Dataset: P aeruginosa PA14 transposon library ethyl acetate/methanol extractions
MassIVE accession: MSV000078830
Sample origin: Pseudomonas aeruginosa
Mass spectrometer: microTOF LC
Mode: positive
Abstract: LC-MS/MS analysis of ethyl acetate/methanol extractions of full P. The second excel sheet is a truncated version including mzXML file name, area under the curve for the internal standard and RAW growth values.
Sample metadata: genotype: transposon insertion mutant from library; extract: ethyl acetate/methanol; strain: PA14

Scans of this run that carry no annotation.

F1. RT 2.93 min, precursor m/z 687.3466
157.096:47 167.086:95 183.147:57 185.094:60 189.086:65 212.104:121 217.081:216 218.089:65 229.155:999 230.157:96 288.122:95 309.145:76 310.152:49 314.148:45 331.156:62 428.211:51 440.247:62 534.223:117

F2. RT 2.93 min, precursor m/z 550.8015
70.070:81 127.088:92 136.083:130 155.083:236 183.151:234 213.087:276 217.135:204 229.156:111 230.115:999 231.113:94 235.145:141 240.174:91 245.125:158 252.141:138 263.151:101 337.224:499 365.219:197 399.199:97

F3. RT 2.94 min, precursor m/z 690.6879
120.082:204 167.084:116 185.092:139 195.110:100 212.106:229 217.085:110 226.115:180 229.156:999 235.116:183 269.102:148 278.155:146 309.147:114 314.141:129 331.160:113 380.172:140 428.214:246 429.204:140 440.245:183

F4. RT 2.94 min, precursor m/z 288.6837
86.100:150 93.048:80 110.072:999 116.072:166 118.065:80 120.082:104 136.088:75 139.086:104 150.058:78 178.132:555 193.096:78 197.130:83 206.125:104 223.154:690 241.128:99 248.116:83 251.151:244 268.227:80

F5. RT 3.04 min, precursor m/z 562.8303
120.083:668 167.119:300 171.150:980 199.115:533 208.105:349 217.137:598 218.133:233 227.105:999 229.115:270 245.127:714 342.182:628 343.186:245 344.184:493 358.209:282 427.266:444 455.265:622 472.292:613 486.266:236

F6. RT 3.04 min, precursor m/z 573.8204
71.066:95 84.043:120 169.142:92 171.149:407 178.136:120 183.149:175 211.137:100 251.151:92 261.162:147 323.169:97 358.217:177 426.219:999 426.728:190 427.215:92 473.272:152 474.744:342 475.251:205 499.188:95

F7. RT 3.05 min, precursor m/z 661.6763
110.074:198 199.112:181 229.146:140 230.109:202 235.124:140 244.128:729 245.131:192 269.163:192 279.151:154 284.125:171 302.152:192 341.181:999 367.231:140 380.180:236 414.692:198 477.720:164 621.302:154 632.842:140

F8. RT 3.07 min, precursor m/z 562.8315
70.068:188 120.083:557 167.118:320 171.150:772 195.112:394 199.110:774 217.133:758 227.103:827 229.119:353 245.127:617 342.180:999 344.182:689 358.210:194 427.269:308 455.263:924 456.269:231 472.292:493 555.334:236

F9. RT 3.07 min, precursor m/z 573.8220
126.063:155 171.149:811 195.109:155 199.145:326 217.127:288 229.156:160 230.123:190 248.106:178 294.172:150 366.159:160 425.206:265 426.217:999 426.724:308 474.741:596 475.248:273 480.243:190 508.240:188 526.253:188

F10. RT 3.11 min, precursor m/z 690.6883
120.081:260 195.112:236 217.134:233 226.115:316 229.156:340 266.127:206 269.106:248 278.143:250 296.158:322 323.174:242 331.164:403 380.170:516 391.182:248 395.227:602 397.162:268 428.213:999 429.210:271 471.247:250

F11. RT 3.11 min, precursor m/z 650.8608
155.085:181 156.067:130 183.146:302 185.094:130 201.127:320 213.087:229 230.118:999 231.126:238 245.122:127 252.136:257 266.129:181 337.220:232 343.202:130 365.220:241 402.721:142 428.218:190 517.297:148 530.265:142

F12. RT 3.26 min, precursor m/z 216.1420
92.061:82 126.837:101 130.073:183 158.064:101 159.068:999 160.071:164 162.064:97 172.083:224 173.077:142 183.165:71

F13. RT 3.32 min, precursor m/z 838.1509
169.129:115 173.134:94 197.129:174 209.092:119 226.115:215 245.116:999 246.117:147 276.156:91 340.162:185 342.186:234 425.254:121 427.265:91 453.242:179 454.251:123 455.262:204 509.279:96 583.322:217 620.349:106

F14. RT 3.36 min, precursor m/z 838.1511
104.053:70 120.081:78 169.133:82 211.143:60 217.129:72 226.131:78 245.112:999 246.124:74 314.198:70 340.174:78 391.231:83 395.678:67 425.254:85 453.241:142 455.265:137 550.312:69 583.322:118 638.361:75

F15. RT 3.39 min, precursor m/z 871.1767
195.112:198 197.132:121 226.117:245 227.108:305 231.118:141 247.131:174 296.198:218 308.182:171 312.163:129 340.157:305 340.690:191 342.187:419 344.183:999 384.187:141 453.241:230 455.258:188 583.320:350 584.326:183

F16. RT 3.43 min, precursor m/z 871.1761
199.103:193 226.113:204 227.103:651 229.123:177 245.128:182 247.131:195 296.194:177 340.155:316 342.182:287 344.181:999 345.183:305 409.244:254 427.264:279 453.253:439 583.330:383 584.320:324 635.346:158 653.365:163

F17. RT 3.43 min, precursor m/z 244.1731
67.052:43 110.074:37 152.072:39 154.075:63 158.064:50 159.067:421 160.071:50 170.088:37 172.080:104 173.086:39 184.077:26 185.077:61 191.135:35 200.112:43 201.096:54 212.098:39 244.171:999

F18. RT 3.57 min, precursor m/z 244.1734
158.062:76 159.068:999 160.072:125 172.074:398 173.087:105 184.071:46 242.157:54

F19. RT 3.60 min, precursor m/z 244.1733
120.040:33 133.078:36 159.069:650 160.074:124 172.077:340 173.076:79 178.051:35 184.072:75 185.083:46 186.088:45 244.170:999

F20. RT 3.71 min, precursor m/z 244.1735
158.065:58 159.068:818 160.070:103 172.076:155 173.082:99 185.078:37 242.155:35 244.171:999

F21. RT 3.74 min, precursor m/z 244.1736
130.062:40 159.068:984 160.071:74 172.076:322 174.086:40 184.075:53 242.153:42 244.170:999

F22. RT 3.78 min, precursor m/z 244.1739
159.068:999 160.070:110 172.077:279 173.078:44 184.073:84 186.091:50 242.157:53

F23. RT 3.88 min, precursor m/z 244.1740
159.068:805 160.072:87 172.075:284 173.080:72 184.074:57 244.170:999

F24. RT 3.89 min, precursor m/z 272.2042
92.055:58 159.072:260 160.062:58 171.071:67 172.071:248 173.086:108 184.072:149 185.085:272 186.087:79 195.905:67 198.079:73 199.094:70 202.105:47 270.186:242 272.200:999

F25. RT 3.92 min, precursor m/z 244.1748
159.069:999 160.071:110 172.075:362 173.080:75 242.155:41

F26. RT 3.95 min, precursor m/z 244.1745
159.068:999 160.072:106 172.075:304 173.081:53

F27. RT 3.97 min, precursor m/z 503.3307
119.057:56 188.113:86 244.168:999 251.144:83 260.160:553 261.158:103 262.175:106 315.163:89 345.200:59 349.191:74 359.280:77 409.154:263 410.171:44

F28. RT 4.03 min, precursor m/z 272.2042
120.046:82 146.072:64 159.069:999 160.074:69 162.053:88 167.076:98 168.082:125 172.074:709 173.080:98 184.071:316 185.080:385 186.092:247 187.091:96 198.088:117 200.102:183 213.129:69 220.014:69 270.185:582

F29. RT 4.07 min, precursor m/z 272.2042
74.063:29 158.056:22 159.067:554 160.069:51 168.076:74 172.077:213 173.077:87 184.077:189 185.079:79 186.088:135 198.088:29 201.114:36 202.109:27 221.027:37 228.134:25 253.090:29 270.185:460 272.201:999

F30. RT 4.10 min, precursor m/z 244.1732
116.911:72 130.066:95 141.820:76 152.945:76 159.069:999 160.068:446 168.082:80 170.055:149 172.073:660 173.077:351 174.076:103 242.158:282

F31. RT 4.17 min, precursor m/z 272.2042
92.061:59 145.064:56 159.068:999 160.074:76 161.075:43 162.063:45 172.074:478 173.077:240 175.062:68 176.067:51 184.077:282 185.080:133 186.084:88 187.094:46 198.100:54 199.099:43 214.117:82 270.184:719

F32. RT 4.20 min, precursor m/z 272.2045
159.068:999 160.073:125 172.074:526 173.081:226 184.076:271 185.084:183 186.086:114 199.097:48 270.185:603

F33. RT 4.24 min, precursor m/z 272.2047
159.068:476 160.071:69 168.082:40 172.077:196 173.078:46 184.075:195 185.084:154 186.092:61 198.086:46 200.102:23 270.186:245 272.201:999

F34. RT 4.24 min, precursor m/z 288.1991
130.066:80 158.060:113 159.068:816 160.071:151 162.055:237 175.065:229 176.064:78 183.067:88 184.074:249 185.090:159 186.086:264 198.089:245 212.107:75 214.117:93 268.175:76 270.182:93 286.176:603 288.197:999

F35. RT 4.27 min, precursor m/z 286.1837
145.052:106 157.088:99 158.059:185 159.069:999 162.052:275 172.074:557 175.062:154 183.065:134 184.074:607 185.079:110 186.089:240 188.074:178 198.087:759 202.083:187 212.112:132 213.103:132 226.132:132 240.139:101

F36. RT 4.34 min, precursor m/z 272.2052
158.063:91 159.069:999 160.071:141 168.080:69 172.076:360 173.081:102 184.075:358 185.083:207 186.093:124 198.093:56 270.186:451

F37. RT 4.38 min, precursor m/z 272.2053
158.061:67 159.069:999 160.073:136 168.079:54 172.076:509 173.080:101 184.077:419 185.082:202 186.090:135 198.090:59 270.184:803

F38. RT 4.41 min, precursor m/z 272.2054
159.068:481 160.072:56 172.077:204 173.080:54 184.076:182 185.082:121 186.089:41 198.087:28 270.186:275 272.202:999

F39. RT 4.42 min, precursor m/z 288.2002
158.062:117 159.066:545 160.071:68 162.057:242 163.058:49 172.075:271 173.083:69 175.063:102 183.066:62 184.075:274 185.080:77 186.088:119 198.089:206 199.094:49 212.109:61 268.175:64 286.180:342 288.197:999

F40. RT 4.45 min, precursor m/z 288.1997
147.069:50 158.060:108 159.069:999 160.070:116 162.056:346 172.076:206 175.063:72 176.070:45 183.068:112 184.075:318 185.079:118 186.085:175 187.091:62 188.069:135 198.090:343 286.180:373

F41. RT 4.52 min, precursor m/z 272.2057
159.069:482 160.073:67 168.080:24 172.076:223 173.082:45 184.077:175 185.082:103 186.090:43 270.187:222 272.203:999

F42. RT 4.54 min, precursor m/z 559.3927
184.073:104 193.079:108 240.061:104 263.143:123 270.182:999 272.197:880 273.199:171 274.200:123 277.089:115 286.176:204 287.178:193 288.196:765 289.193:163 360.200:123 361.204:119 379.170:123 551.250:123 557.313:160

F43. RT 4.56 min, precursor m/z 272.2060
159.069:999 160.072:145 168.080:48 172.076:429 173.080:116 184.076:343 185.082:187 186.090:105 270.186:425

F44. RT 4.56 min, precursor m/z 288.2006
158.060:44 159.068:465 160.070:46 162.054:178 172.075:95 173.084:24 175.061:68 176.070:23 184.080:27 186.091:124 198.093:19 200.106:20 270.185:28 286.178:23 288.197:999

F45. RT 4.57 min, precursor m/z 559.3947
126.063:42 162.056:44 252.229:48 263.136:65 270.184:365 271.179:76 272.199:999 273.203:182 288.200:571 289.201:86 308.097:44 360.195:74

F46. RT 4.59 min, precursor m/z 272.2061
159.068:999 160.073:117 172.076:515 173.080:118 184.076:300 185.082:181 186.089:89 270.184:334

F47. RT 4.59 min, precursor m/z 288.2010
130.066:45 158.061:96 159.069:999 160.071:101 162.055:248 172.076:199 173.079:53 175.065:114 176.068:61 186.091:352 187.093:46 200.105:45

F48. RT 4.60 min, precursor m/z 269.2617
159.069:999 160.071:49 168.081:135 172.075:669 184.075:530 185.082:284 186.093:132 198.092:53

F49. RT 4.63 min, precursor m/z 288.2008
130.065:25 144.046:28 158.060:33 159.069:604 160.070:40 162.055:134 172.076:102 173.080:29 175.063:82 186.091:189 200.104:33 288.197:999

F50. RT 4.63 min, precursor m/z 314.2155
103.904:160 146.060:182 158.059:618 159.069:999 160.078:392 162.064:315 167.010:177 172.076:530 175.062:160 183.068:204 184.076:320 197.073:182 216.099:215 226.117:248 234.864:248 272.198:215 294.194:177 296.200:265

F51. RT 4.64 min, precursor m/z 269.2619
104.053:121 154.946:106 158.061:110 159.069:556 164.867:98 168.083:255 169.084:125 172.078:870 173.077:86 184.075:999 185.086:408 186.086:294 198.085:110 215.116:121 237.146:82 242.158:78 245.033:78

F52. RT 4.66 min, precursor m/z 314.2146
158.060:92 159.069:505 160.069:80 162.056:174 172.077:327 174.055:101 176.066:106 184.073:190 186.093:64 189.070:63 196.076:110 200.117:92 210.110:61 216.101:104 230.112:61 266.986:64 296.200:130 314.211:999

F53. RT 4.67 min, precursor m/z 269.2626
107.092:109 123.090:94 131.064:94 133.064:116 145.052:116 157.088:170 159.065:999 168.086:148 172.074:224 173.079:228 184.075:818 185.083:217 186.098:87 198.088:214 217.018:76 228.134:90 262.764:116

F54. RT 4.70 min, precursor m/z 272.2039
97.018:19 130.066:44 159.069:254 160.069:50 167.076:21 170.055:19 172.077:156 173.072:28 175.062:21 182.046:22 184.077:101 185.081:162 186.006:23 198.094:20 200.166:24 247.143:19 270.184:308 272.201:999

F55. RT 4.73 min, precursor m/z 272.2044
156.091:39 157.080:19 158.097:37 159.069:136 160.073:52 172.077:125 173.086:29 184.075:130 185.082:74 186.091:36 201.078:29 214.126:20 270.185:173 272.201:999

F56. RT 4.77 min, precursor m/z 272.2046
132.087:113 159.068:698 160.069:242 168.079:109 172.072:849 173.073:113 175.066:188 184.074:999 185.075:125 186.089:180 187.085:134 199.103:146 200.066:134 258.134:113 270.182:919

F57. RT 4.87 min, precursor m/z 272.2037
158.187:64 159.067:384 160.073:47 168.074:64 172.077:151 183.070:42 184.075:162 185.082:195 186.090:129 189.078:102 189.771:55 198.106:51 214.117:69 224.098:64 270.185:204 272.201:999

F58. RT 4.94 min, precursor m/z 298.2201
145.049:39 159.068:535 160.072:127 161.067:62 168.078:72 172.078:401 173.088:72 183.071:48 184.075:304 185.079:180 186.087:102 196.057:41 198.088:109 199.097:76 210.059:53 235.108:53 296.203:122 298.217:999

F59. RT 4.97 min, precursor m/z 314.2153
86.094:61 131.076:64 146.052:81 158.062:95 159.066:277 162.051:97 172.076:261 175.063:158 176.070:95 183.073:78 184.075:110 188.068:198 189.076:87 197.084:107 198.091:93 202.088:75 296.200:87 314.214:999

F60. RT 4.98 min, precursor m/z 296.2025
83.087:111 95.082:99 119.043:160 128.046:127 158.064:115 159.067:999 172.078:275 173.077:136 183.079:99 184.075:481 185.081:423 186.091:189 199.094:95 210.088:140 227.133:123 236.018:185 239.132:103 296.202:193
